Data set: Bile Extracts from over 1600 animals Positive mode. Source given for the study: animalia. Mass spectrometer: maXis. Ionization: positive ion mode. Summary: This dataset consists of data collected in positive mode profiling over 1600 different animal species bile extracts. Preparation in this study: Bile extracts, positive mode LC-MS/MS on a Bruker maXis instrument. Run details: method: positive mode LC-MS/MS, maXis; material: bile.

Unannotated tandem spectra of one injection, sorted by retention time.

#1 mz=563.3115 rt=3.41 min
ms2 <- data.frame(mz = c(136.0758, 185.1616, 199.1828, 202.0733, 227.1686, 242.1175, 260.1248, 339.1713, 357.1770, 358.1648),
  intensity = c(17, 15, 55, 15, 31, 20, 81, 21, 100, 19))

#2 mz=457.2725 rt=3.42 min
ms2 <- data.frame(mz = c(116.0659, 129.1041, 136.0748, 143.1126, 201.1211, 202.1204, 229.1172, 229.1543, 235.1437, 266.1440),
  intensity = c(20, 17, 20, 14, 100, 15, 56, 14, 14, 14))

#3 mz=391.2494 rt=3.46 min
ms2 <- data.frame(mz = c(173.1289, 175.1124, 185.0914, 201.1222, 212.1367, 255.1434, 272.1729, 280.1611, 298.1702, 371.2443),
  intensity = c(48, 25, 39, 38, 27, 100, 48, 26, 26, 35))

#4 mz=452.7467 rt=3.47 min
ms2 <- data.frame(mz = c(120.0753, 136.0700, 183.1109, 209.0939, 233.1244, 269.1133, 286.1442, 384.2335, 399.2202, 400.2394),
  intensity = c(41, 59, 41, 36, 53, 100, 85, 37, 44, 43))

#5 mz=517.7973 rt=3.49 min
ms2 <- data.frame(mz = c(120.0746, 129.1005, 130.0481, 147.0757, 148.0765, 199.1813, 226.1171, 227.1722, 256.0902, 274.0999),
  intensity = c(24, 31, 66, 100, 15, 91, 19, 30, 19, 21))

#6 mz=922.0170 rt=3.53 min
ms2 <- data.frame(mz = c(298.1816, 316.1425, 372.1837, 413.1999, 510.2556, 511.2481, 512.2469, 576.2421, 919.4553, 922.0109),
  intensity = c(4, 5, 6, 9, 33, 7, 4, 5, 5, 100))

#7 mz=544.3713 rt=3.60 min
ms2 <- data.frame(mz = c(120.0801, 185.1641, 186.1649, 199.1792, 201.1210, 213.1580, 214.1613, 219.1355, 227.1766, 326.2422),
  intensity = c(7, 72, 9, 37, 11, 100, 11, 11, 16, 25))

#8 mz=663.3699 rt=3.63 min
ms2 <- data.frame(mz = c(120.0809, 185.0910, 199.1794, 217.1336, 227.1744, 245.1295, 253.1172, 332.1599, 350.1691, 437.2024),
  intensity = c(28, 28, 34, 70, 25, 54, 34, 26, 100, 35))

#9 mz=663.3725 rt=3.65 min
ms2 <- data.frame(mz = c(120.0800, 157.0969, 185.0915, 199.1807, 217.1326, 227.1763, 245.1284, 253.1161, 350.1713, 437.2005),
  intensity = c(33, 39, 44, 48, 86, 34, 66, 33, 100, 34))

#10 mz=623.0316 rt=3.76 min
ms2 <- data.frame(mz = c(393.9686, 413.9746, 415.9701, 455.9903, 475.9946, 477.9881, 540.0059, 541.0071, 558.0176, 623.0308),
  intensity = c(20, 15, 14, 20, 27, 46, 100, 12, 33, 94))

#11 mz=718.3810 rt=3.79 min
ms2 <- data.frame(mz = c(147.0774, 331.1350, 331.1675, 410.2030, 411.1854, 428.2124, 429.2097, 468.2502, 567.3101, 575.2739),
  intensity = c(13, 13, 15, 9, 9, 100, 27, 9, 10, 10))

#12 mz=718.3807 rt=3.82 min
ms2 <- data.frame(mz = c(147.0801, 234.1093, 252.0923, 331.1610, 410.2060, 428.2106, 429.2040, 567.3240, 575.2924, 575.3323),
  intensity = c(8, 9, 7, 15, 8, 100, 24, 9, 8, 8))
